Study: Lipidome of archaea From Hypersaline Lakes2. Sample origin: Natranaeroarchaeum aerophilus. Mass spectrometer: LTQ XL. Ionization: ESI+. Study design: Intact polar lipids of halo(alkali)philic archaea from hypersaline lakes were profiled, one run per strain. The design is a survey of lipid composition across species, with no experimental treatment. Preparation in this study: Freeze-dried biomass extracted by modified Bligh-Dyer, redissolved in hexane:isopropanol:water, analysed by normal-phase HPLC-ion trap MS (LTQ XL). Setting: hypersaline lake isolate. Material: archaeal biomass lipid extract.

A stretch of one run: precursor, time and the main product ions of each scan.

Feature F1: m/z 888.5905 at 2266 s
[301.1803:1359]
[304.9112:2411]
[322.8168:2507]
[340.8911:10000]
[406.2701:2664]
[443.2293:2561]
[503.0640:1505]
[504.0887:2483]
[549.4188:9243]
[747.1703:1396]
[801.4080:2546]
[841.5220:1816]
[853.1983:1791]
[864.3025:3423]
[869.1379:3611]
[869.8445:2717]
[870.9445:7964]
[886.9451:7661]

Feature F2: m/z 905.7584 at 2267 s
[248.9521:2073]
[250.9573:253]
[340.7938:983]
[530.2133:226]
[614.3166:562]
[735.3886:232]
[869.9083:260]
[871.1461:4221]
[872.3951:1052]
[883.9879:208]
[885.2053:10000]
[886.2700:2507]
[887.1763:572]
[888.0689:484]
[888.9385:383]
[903.3135:271]
[904.0446:208]

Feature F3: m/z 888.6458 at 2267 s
[217.0532:1288]
[248.9532:2837]
[304.9600:1340]
[309.0903:2120]
[323.0060:2878]
[340.9464:10000]
[406.3044:1279]
[549.3623:8345]
[683.4076:1127]
[703.3417:3540]
[802.0920:1852]
[803.4307:1394]
[805.9709:1597]
[852.0590:1658]
[868.3315:1289]
[870.0273:2898]
[871.4185:3228]
[886.5175:3145]

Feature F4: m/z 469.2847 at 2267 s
[249.0595:781]
[283.2344:316]
[338.3082:715]
[384.0761:10000]
[385.0268:1869]
[423.0529:207]
[432.8250:249]
[449.1254:210]
[450.9902:1039]
[467.0993:717]

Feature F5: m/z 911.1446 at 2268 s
[362.8503:5215]
[363.9607:269]
[637.0366:10000]
[637.9976:2371]

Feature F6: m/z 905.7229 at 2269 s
[230.9362:248]
[248.9479:1360]
[249.8936:226]
[250.9405:247]
[340.8221:1176]
[614.6896:470]
[735.3300:227]
[869.2813:401]
[870.3682:589]
[871.1951:3425]
[872.2908:944]
[883.3624:318]
[885.1188:10000]
[886.1968:2893]
[887.1017:431]
[888.6329:263]
[903.3948:413]

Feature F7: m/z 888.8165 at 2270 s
[186.9902:860]
[230.8732:695]
[236.7987:919]
[248.9250:2734]
[290.9580:1208]
[304.8286:1250]
[308.9743:1439]
[322.9160:3596]
[340.9512:10000]
[549.3361:4636]
[614.8565:870]
[641.3303:776]
[721.2927:998]
[834.1861:832]
[834.9854:770]
[869.1791:1615]
[871.2247:3396]
[886.4270:1026]

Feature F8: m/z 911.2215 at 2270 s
[270.9185:201]
[362.8788:4861]
[363.8759:252]
[637.0473:10000]
[637.9980:2206]

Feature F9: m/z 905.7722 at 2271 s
[248.8661:1917]
[249.9086:293]
[250.9277:433]
[340.8864:990]
[406.0876:253]
[614.2236:670]
[614.8947:522]
[869.4081:236]
[870.0587:210]
[871.1194:2839]
[872.2056:707]
[885.1506:10000]
[886.1015:2074]
[887.2285:1152]
[888.6188:902]
[903.4321:559]

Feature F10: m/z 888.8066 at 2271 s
[248.8157:873]
[304.9286:3379]
[322.9006:1714]
[340.8040:10000]
[406.1626:523]
[549.3847:3850]
[613.3965:765]
[614.8663:930]
[703.3277:870]
[784.9548:765]
[809.8606:634]
[827.6585:663]
[842.0809:956]
[857.0742:671]
[870.1640:1903]
[871.1083:1783]
[886.3577:1499]
[887.1508:1199]

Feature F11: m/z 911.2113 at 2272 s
[362.9016:4641]
[363.8497:303]
[637.1035:10000]
[638.0958:2025]

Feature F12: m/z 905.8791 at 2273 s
[248.9260:1532]
[250.0436:335]
[250.9500:323]
[340.9338:3472]
[605.4409:382]
[614.6071:2705]
[698.3060:255]
[734.7531:259]
[869.1926:341]
[870.4730:438]
[871.1643:4163]
[872.3661:1906]
[885.1963:10000]
[886.2435:3169]
[887.4091:969]
[888.7105:1996]
[903.1033:538]
[903.7324:246]

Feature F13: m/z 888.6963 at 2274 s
[186.8630:970]
[248.9421:3501]
[290.9366:1078]
[304.8926:2032]
[323.0029:1000]
[340.9363:10000]
[503.0356:895]
[549.2622:3972]
[587.0627:842]
[615.9766:1002]
[641.2116:953]
[664.2491:1304]
[828.5483:822]
[835.2363:869]
[857.0728:1102]
[868.9827:1788]
[871.1640:3652]
[886.6750:2524]

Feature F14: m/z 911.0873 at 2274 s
[362.9304:4917]
[363.8845:275]
[637.0351:10000]
[638.0845:2064]

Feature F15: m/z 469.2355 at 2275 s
[249.0476:774]
[338.2501:497]
[383.9559:10000]
[385.0751:2106]
[414.8466:252]
[422.1878:243]
[423.2547:229]
[433.0513:203]
[450.1574:224]
[450.9699:1344]
[452.0506:538]
[466.9621:217]

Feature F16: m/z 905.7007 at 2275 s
[248.7722:1598]
[249.9427:268]
[340.8964:1201]
[605.4974:229]
[614.5214:1099]
[820.2296:356]
[868.5079:206]
[870.5607:297]
[871.2710:3088]
[872.0042:655]
[885.1929:10000]
[886.2491:3079]
[886.9824:1804]
[888.5322:710]
[889.3083:251]

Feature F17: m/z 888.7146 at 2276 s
[186.9644:914]
[290.8326:836]
[305.0504:1757]
[308.9053:795]
[322.9589:1196]
[340.9197:10000]
[504.2902:886]
[549.2304:5229]
[591.5085:637]
[613.8384:636]
[614.8684:1355]
[633.3558:602]
[675.6143:724]
[783.1783:798]
[829.6430:729]
[871.0507:1659]
[885.7629:764]
[886.4512:581]

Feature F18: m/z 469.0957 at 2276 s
[248.9892:1015]
[283.0151:274]
[338.2903:782]
[384.0311:10000]
[385.1451:1345]
[421.9070:293]
[430.9810:214]
[449.1476:241]
[450.3811:443]
[451.0233:1191]
[452.0594:282]
[467.1646:333]

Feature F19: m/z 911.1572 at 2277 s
[270.8901:210]
[362.9301:5107]
[363.9877:261]
[636.9657:10000]
[638.0471:2405]

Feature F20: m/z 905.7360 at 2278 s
[248.8156:2683]
[249.9570:299]
[250.8881:447]
[340.8900:1746]
[521.1631:220]
[604.3602:232]
[614.5776:1425]
[735.1886:310]
[819.5707:263]
[869.0610:242]
[871.1584:4470]
[872.2482:1168]
[885.1210:10000]
[886.2359:3496]
[887.3329:425]
[888.3159:603]
[889.1522:296]
[903.3533:585]

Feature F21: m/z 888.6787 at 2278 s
[187.0275:879]
[290.8577:1483]
[305.0708:1666]
[309.1018:1093]
[322.8090:2386]
[340.8325:10000]
[406.1649:742]
[504.7802:1451]
[549.3747:4214]
[589.0588:852]
[614.7443:1658]
[675.3422:671]
[703.3368:1309]
[733.4463:825]
[868.1174:710]
[869.4788:2842]
[870.2858:1204]
[871.2454:1887]

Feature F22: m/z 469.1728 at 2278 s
[249.0297:912]
[283.1967:230]
[338.0783:909]
[383.9889:10000]
[385.0677:2101]
[415.0831:225]
[421.9659:241]
[423.2127:234]
[432.9808:250]
[448.8842:242]
[450.2271:293]
[450.9898:1038]
[452.0836:544]
[467.0523:310]

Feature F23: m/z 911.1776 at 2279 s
[362.8920:4885]
[363.8419:303]
[637.0551:10000]
[638.0590:2006]

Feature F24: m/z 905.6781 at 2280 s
[230.8899:247]
[248.9375:1810]
[251.0082:391]
[340.8931:1215]
[614.5752:981]
[633.2680:340]
[734.8764:264]
[820.2002:365]
[869.0244:357]
[870.0693:265]
[871.1777:3643]
[872.1489:1163]
[873.3347:361]
[885.1462:10000]
[886.2607:2993]
[887.2737:667]
[888.3210:1462]
[903.1712:608]

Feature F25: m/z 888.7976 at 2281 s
[248.8694:1802]
[304.8480:1497]
[322.7336:2358]
[340.9393:10000]
[342.1363:817]
[506.4296:1057]
[529.5412:777]
[549.2590:3923]
[614.5368:2130]
[785.5330:813]
[791.8284:816]
[803.1920:847]
[805.0706:786]
[858.1209:1373]
[862.5615:1526]
[871.0054:3140]
[872.0567:1174]
[886.4036:1122]

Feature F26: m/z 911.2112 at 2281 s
[362.8344:5454]
[363.9326:324]
[635.0161:282]
[636.9748:10000]
[637.9879:2678]

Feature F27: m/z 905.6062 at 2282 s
[230.9505:291]
[248.7931:1710]
[340.9726:693]
[614.7277:250]
[735.2615:237]
[868.7728:292]
[871.2207:4194]
[872.1639:804]
[885.2255:10000]
[886.2482:3401]
[887.3555:679]
[888.2539:334]
[889.0610:289]
[903.3782:409]

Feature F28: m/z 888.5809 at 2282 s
[248.7937:1683]
[290.8379:1489]
[308.8713:1068]
[323.0150:1803]
[340.9218:10000]
[406.3309:2026]
[504.9167:1150]
[549.2751:6670]
[617.4250:1109]
[703.1006:892]
[791.0097:1215]
[804.2795:1146]
[829.2912:1295]
[857.0204:900]
[869.6873:1161]
[871.2427:3306]
[877.8789:1298]
[886.4627:1367]

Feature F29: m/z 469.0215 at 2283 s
[249.0454:773]
[338.2681:861]
[384.0131:10000]
[385.0716:1439]
[415.0473:220]
[421.4165:264]
[422.2602:325]
[422.9771:287]
[431.0235:421]
[432.7983:324]
[449.0042:273]
[449.9877:343]
[450.9490:1127]
[452.1298:335]
[467.1397:471]

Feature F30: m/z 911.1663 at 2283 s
[362.9100:4832]
[363.9120:247]
[634.9365:211]
[637.0772:10000]
[637.9966:2167]

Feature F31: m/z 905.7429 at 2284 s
[231.0071:251]
[248.9112:1670]
[249.8312:398]
[250.9817:464]
[305.0251:331]
[340.9857:2209]
[604.5121:340]
[605.6196:252]
[614.5937:1978]
[871.2271:4211]
[872.3884:910]
[885.2712:10000]
[886.3394:3210]
[887.4424:334]
[888.5578:847]
[889.5482:204]
[903.4055:414]
[904.2131:406]

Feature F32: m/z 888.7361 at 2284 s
[248.8923:2544]
[290.9787:852]
[304.8365:1086]
[322.9150:1621]
[340.8942:10000]
[350.3795:723]
[504.0087:718]
[505.2211:1058]
[549.2270:3755]
[612.7274:1172]
[614.7999:1119]
[826.5172:695]
[842.8423:1181]
[853.1128:1367]
[869.2181:1244]
[871.3315:2141]
[872.3286:734]
[886.1451:1332]

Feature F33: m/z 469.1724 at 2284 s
[248.9584:963]
[338.2197:645]
[383.9695:10000]
[385.1387:1702]
[421.9930:303]
[432.9862:443]
[449.0034:327]
[450.0727:368]
[450.9875:1047]
[452.1226:211]
[466.9481:309]

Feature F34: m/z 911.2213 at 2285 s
[362.8882:4795]
[363.8548:255]
[635.0053:289]
[637.0411:10000]
[638.0897:2087]

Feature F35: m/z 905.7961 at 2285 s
[230.8014:316]
[248.9387:1428]
[249.9120:482]
[340.9661:3230]
[428.9505:369]
[521.3151:375]
[605.2017:307]
[614.6909:1580]
[635.0793:471]
[851.3559:264]
[871.2707:4014]
[872.2485:1017]
[885.2075:10000]
[886.2457:4023]
[887.1575:962]
[888.3777:693]
[889.2612:254]
[903.2856:320]

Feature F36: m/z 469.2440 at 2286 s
[249.0514:1067]
[283.0303:229]
[338.2510:714]
[384.0757:10000]
[385.0659:1692]
[422.1207:244]
[432.9889:373]
[448.9964:333]
[449.9590:272]
[450.9819:1837]
[451.9438:341]
[452.9671:383]
[467.0583:420]

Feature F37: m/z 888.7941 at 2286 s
[248.8877:1317]
[291.0023:714]
[305.0300:1560]
[322.9772:1951]
[340.8684:10000]
[503.4227:768]
[549.3907:3726]
[614.7524:1526]
[615.7123:630]
[674.9334:598]
[701.1610:1024]
[853.2105:518]
[857.1543:991]
[869.1829:768]
[870.8498:2888]
[871.5700:586]
[885.7925:652]
[886.4946:2310]

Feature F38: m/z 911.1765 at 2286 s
[270.9171:203]
[362.8551:5327]
[363.9916:317]
[635.0317:365]
[636.9959:10000]
[638.0067:2303]

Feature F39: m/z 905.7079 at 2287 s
[248.8960:1688]
[249.8640:524]
[340.9625:2025]
[406.4032:385]
[407.1946:229]
[605.1365:266]
[614.6645:1259]
[819.3299:357]
[869.3591:244]
[870.1790:226]
[871.1995:3960]
[872.1629:965]
[885.1960:10000]
[886.3470:4707]
[887.2274:1019]
[889.0468:274]
[903.4321:529]
[904.1531:217]

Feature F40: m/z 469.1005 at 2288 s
[248.9804:1025]
[338.2848:887]
[383.4393:753]
[384.0636:10000]
[385.1460:1110]
[415.0627:294]
[422.0439:235]
[430.8474:238]
[433.0409:455]
[448.9413:475]
[450.0501:206]
[451.0594:1556]
[452.2000:252]
[467.0036:216]

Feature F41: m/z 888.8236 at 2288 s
[248.9822:847]
[304.9972:1532]
[322.9187:1478]
[340.9316:10000]
[504.1991:648]
[505.2542:692]
[549.3107:1514]
[610.9584:599]
[612.9698:628]
[614.8756:1113]
[681.8319:706]
[789.5013:576]
[791.0467:533]
[853.3763:468]
[855.0469:633]
[869.9717:540]
[871.0078:3386]
[886.5645:721]

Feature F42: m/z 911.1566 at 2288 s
[270.8854:201]
[362.8329:5332]
[363.9468:347]
[634.9648:445]
[637.0106:10000]
[637.9801:2490]

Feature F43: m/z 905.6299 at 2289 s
[230.9289:209]
[248.8974:1199]
[249.9049:430]
[340.8840:1577]
[362.9302:323]
[612.3125:343]
[613.0880:230]
[614.2824:237]
[614.9236:362]
[635.0147:1501]
[818.7972:244]
[871.1749:3789]
[872.1782:1028]
[885.2646:10000]
[886.2500:2839]
[887.2166:808]
[888.6055:494]
[903.3207:424]

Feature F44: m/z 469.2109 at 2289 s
[249.0018:1021]
[338.1799:540]
[382.1540:211]
[383.9453:10000]
[385.1316:2150]
[414.8922:243]
[432.8669:317]
[449.0856:416]
[449.8643:267]
[451.0124:1052]
[452.0877:445]
[453.0791:300]
[466.9679:367]

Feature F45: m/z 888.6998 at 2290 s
[248.9986:2074]
[304.8564:2295]
[323.0133:1938]
[340.8896:10000]
[406.3472:1720]
[505.1384:803]
[549.2318:2900]
[613.1891:1097]
[614.6381:1862]
[674.5722:1292]
[868.6046:1383]
[869.3372:1404]
[871.1788:3215]
[871.9334:954]
[876.8881:1155]
[877.8677:1075]
[886.4080:1041]
[887.1164:2786]

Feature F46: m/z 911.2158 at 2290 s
[362.9366:5205]
[363.9653:236]
[635.0811:474]
[636.9541:10000]
[638.0692:2327]

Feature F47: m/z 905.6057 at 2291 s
[231.0530:411]
[248.9295:969]
[340.9506:1083]
[406.2017:372]
[612.5421:339]
[614.7036:524]
[635.1285:824]
[735.1371:315]
[870.2432:400]
[871.2185:3962]
[872.3677:684]
[882.9250:296]
[885.2327:10000]
[886.3721:3281]
[887.1420:980]
[888.1067:398]
[888.9532:335]
[903.4858:305]

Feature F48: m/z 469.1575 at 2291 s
[248.9774:962]
[283.0002:252]
[338.1830:622]
[384.0061:10000]
[385.0044:1761]
[431.0404:229]
[432.2196:278]
[432.9085:427]
[449.0030:453]
[450.0035:333]
[450.9532:1442]
[451.9966:444]
[467.2816:288]

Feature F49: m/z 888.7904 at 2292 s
[248.8931:2126]
[290.8596:1355]
[304.9269:1814]
[322.9671:1475]
[340.9035:10000]
[406.1741:944]
[505.0934:867]
[547.1633:1121]
[549.3343:1644]
[613.9554:999]
[615.0564:1343]
[674.3671:798]
[675.6955:1146]
[772.8677:785]
[853.1376:868]
[871.2907:1235]
[879.4133:944]
[886.2466:1389]

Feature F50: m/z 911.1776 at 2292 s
[270.9120:205]
[362.9339:5200]
[363.9634:308]
[635.0535:553]
[637.0029:10000]
[638.0803:2131]

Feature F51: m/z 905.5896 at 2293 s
[248.9666:830]
[250.8960:538]
[340.9017:1284]
[362.9014:652]
[604.1378:259]
[607.2092:254]
[614.7183:956]
[632.1339:243]
[635.0449:1587]
[847.2771:249]
[870.6331:1276]
[871.2415:3037]
[872.1795:509]
[885.2098:10000]
[886.2691:3391]
[887.2283:1133]
[888.2055:483]
[903.3284:514]

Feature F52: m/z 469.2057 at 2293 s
[249.0044:898]
[282.9134:242]
[338.2708:613]
[384.0080:10000]
[385.1271:2327]
[414.8882:282]
[421.8288:401]
[432.8731:523]
[449.0284:397]
[449.9475:235]
[450.9862:1368]
[452.3415:512]
[466.9918:414]

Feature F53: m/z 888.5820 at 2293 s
[248.9673:948]
[290.8002:845]
[305.0488:2211]
[322.9503:1914]
[340.9282:10000]
[367.1509:826]
[406.1595:764]
[503.0309:1074]
[549.3566:1769]
[615.0928:1620]
[673.9343:900]
[676.9150:901]
[802.1555:809]
[843.1757:1125]
[869.6144:1219]
[870.6717:2246]
[871.4548:1965]
[886.2974:2839]

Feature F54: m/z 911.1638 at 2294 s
[270.9342:203]
[362.8722:5439]
[363.9323:326]
[635.0130:696]
[635.9745:256]
[637.0500:10000]
[638.0609:2480]

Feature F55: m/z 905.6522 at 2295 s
[249.0865:499]
[249.9530:375]
[340.9552:1469]
[342.0619:334]
[362.9836:1682]
[406.1981:358]
[604.4091:357]
[607.4472:225]
[614.5853:962]
[634.9577:3274]
[870.5815:355]
[871.2422:4089]
[872.3782:1110]
[885.2153:10000]
[886.2874:2759]
[887.2473:1785]
[888.5374:580]
[903.2383:481]

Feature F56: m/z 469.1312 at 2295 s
[248.9301:720]
[282.9279:204]
[338.1843:695]
[384.0481:10000]
[385.1535:1492]
[430.7916:248]
[432.9017:259]
[448.9244:210]
[450.0434:262]
[451.0577:1215]
[452.0981:444]
[453.1357:232]
[467.1961:258]

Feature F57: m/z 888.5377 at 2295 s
[186.9687:740]
[248.9319:1920]
[291.0865:779]
[305.0409:1918]
[322.9307:3101]
[340.8475:10000]
[341.7205:1019]
[549.4705:2395]
[612.4399:721]
[674.5313:1663]
[683.5071:706]
[701.2288:809]
[851.8179:815]
[868.7581:1575]
[869.9744:3857]
[871.2000:2318]
[872.3853:849]
[886.3163:1832]

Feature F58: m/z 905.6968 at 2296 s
[248.9620:1410]
[340.9291:2483]
[362.9992:2388]
[406.2455:433]
[612.7834:444]
[613.8208:399]
[614.6693:1149]
[634.9395:3774]
[869.1004:529]
[870.6563:959]
[871.2771:3223]
[872.2031:695]
[885.2564:10000]
[886.3821:4312]
[887.3549:1071]
[888.3984:400]
[889.2260:405]
[903.2110:649]

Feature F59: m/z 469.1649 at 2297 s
[248.9518:889]
[283.0602:281]
[338.2132:589]
[339.2737:236]
[383.9520:10000]
[385.0451:1744]
[415.0383:365]
[422.1110:369]
[431.1321:318]
[432.9496:341]
[449.0433:403]
[450.2821:347]
[451.0634:1299]
[452.1263:356]
[453.1720:250]
[467.1040:456]

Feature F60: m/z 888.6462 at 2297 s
[248.8621:1111]
[304.8468:3171]
[308.8962:1292]
[322.9055:3289]
[340.9848:10000]
[408.0897:869]
[505.1380:1110]
[548.8788:1559]
[612.7078:1227]
[614.7828:790]
[843.9564:654]
[851.0488:667]
[853.1257:863]
[856.5655:920]
[868.6060:1078]
[869.7747:956]
[870.9141:1299]
[878.5681:997]

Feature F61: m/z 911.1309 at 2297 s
[270.8118:219]
[362.9210:5464]
[363.9741:300]
[635.0421:820]
[636.9739:10000]
[638.0232:2404]

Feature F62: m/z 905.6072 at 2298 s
[248.8558:1659]
[250.9542:557]
[340.9011:2252]
[362.9586:1813]
[605.0868:402]
[612.7490:620]
[614.2199:604]
[614.8218:1060]
[635.1328:4766]
[869.7921:594]
[871.2819:3855]
[872.3579:696]
[885.2198:10000]
[886.3419:3699]
[887.4948:2847]
[889.2619:432]
[903.2353:405]
[904.0410:428]

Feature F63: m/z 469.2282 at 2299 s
[249.0222:1105]
[283.1157:340]
[338.2451:827]
[383.4726:1302]
[384.0982:10000]
[385.0854:2053]
[415.0247:296]
[422.4079:528]
[430.9201:263]
[433.0648:224]
[448.8383:203]
[450.2946:450]
[451.0712:1051]
[452.0153:414]
[467.2502:338]

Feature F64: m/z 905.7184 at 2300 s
[248.8487:1377]
[250.9263:511]
[270.8618:314]
[340.9636:2512]
[341.9941:568]
[363.0309:5078]
[603.2632:454]
[612.8491:525]
[613.9639:891]
[614.7238:1285]
[635.0086:8872]
[871.1585:4241]
[872.4465:1179]
[885.1035:10000]
[886.3117:4507]
[887.2119:2742]
[888.2988:1169]
[903.3340:861]

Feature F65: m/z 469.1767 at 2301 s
[248.9412:923]
[283.2192:238]
[292.9828:229]
[338.2293:963]
[384.0368:10000]
[385.1084:2343]
[407.0042:259]
[411.0985:214]
[415.0460:391]
[422.1199:527]
[430.7734:242]
[432.8834:704]
[448.9931:414]
[449.9485:320]
[451.0797:1827]
[452.0240:380]
[453.0141:223]
[467.0240:436]

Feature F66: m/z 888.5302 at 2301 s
[248.9173:999]
[276.8979:952]
[305.1101:3218]
[309.0109:1012]
[322.8958:2448]
[340.8613:10000]
[502.6850:1051]
[549.4340:1791]
[612.5244:1273]
[613.7899:870]
[615.0062:1289]
[675.0178:2469]
[701.3566:1110]
[854.2270:923]
[869.0372:2808]
[870.0816:1683]
[871.0283:3972]
[886.2061:2164]

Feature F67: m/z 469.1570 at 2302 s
[249.0450:877]
[338.2433:671]
[339.2982:221]
[383.9967:10000]
[385.1674:2031]
[421.0317:254]
[422.1115:402]
[430.8643:414]
[432.0184:225]
[432.8983:357]
[449.0139:504]
[450.2174:418]
[451.0550:1439]
[452.0358:460]
[453.0733:276]
[467.0905:538]

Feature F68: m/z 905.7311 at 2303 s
[248.9173:1340]
[340.9047:2791]
[362.9106:5312]
[406.3178:607]
[603.3324:569]
[612.5203:441]
[613.7093:856]
[614.5842:1223]
[615.2863:359]
[635.0578:10000]
[871.2446:3506]
[872.3830:482]
[885.2470:9028]
[886.3116:3843]
[887.2134:2241]
[888.0628:1088]
[889.0532:663]
[903.2823:1194]

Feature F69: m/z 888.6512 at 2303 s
[231.0874:758]
[304.8839:1620]
[322.8289:2316]
[340.8561:10000]
[343.2910:616]
[406.3692:764]
[534.3488:566]
[549.3356:1530]
[612.2498:682]
[614.5334:840]
[775.2936:596]
[829.2993:854]
[851.1328:565]
[853.8332:1748]
[869.9781:2074]
[871.0390:2537]
[872.0074:756]
[886.1495:1394]

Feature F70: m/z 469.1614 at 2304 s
[249.0129:956]
[293.1120:235]
[338.2046:608]
[384.0656:10000]
[385.0061:1276]
[414.9154:349]
[422.0260:320]
[423.2468:344]
[432.9232:632]
[448.9848:484]
[449.9773:334]
[451.0263:2008]
[452.1927:373]
[467.0548:484]

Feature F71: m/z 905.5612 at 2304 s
[248.9445:1144]
[250.9383:538]
[340.9528:2323]
[362.8384:3574]
[521.1214:349]
[612.5914:324]
[613.7374:389]
[614.4465:400]
[635.0081:10000]
[870.5017:582]
[871.3352:2834]
[872.2900:616]
[873.1880:373]
[885.2516:8276]
[886.4648:3933]
[887.6486:1749]
[889.0377:438]
[903.6749:292]

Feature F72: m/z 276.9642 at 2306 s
[160.9050:256]
[198.9710:1114]
[217.0605:10000]
[257.8990:326]
[259.0185:547]
[275.1201:256]

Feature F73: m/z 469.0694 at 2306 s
[249.0826:1398]
[338.0006:746]
[383.9684:10000]
[385.0695:1854]
[409.0270:270]
[414.9614:619]
[422.0466:318]
[422.9481:515]
[431.0427:363]
[432.7469:519]
[448.9294:324]
[449.9832:381]
[450.8829:1635]
[451.8750:594]
[452.9747:289]
[467.0523:368]

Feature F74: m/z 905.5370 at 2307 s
[248.8773:1655]
[250.1476:381]
[340.7976:2507]
[362.8376:4956]
[406.0694:282]
[612.4588:1124]
[614.0610:396]
[614.8196:731]
[634.9959:10000]
[735.0076:333]
[870.1347:388]
[871.2071:3354]
[872.2598:636]
[885.2119:7441]
[886.4673:4851]
[887.5941:1980]
[889.1750:307]
[903.3840:540]
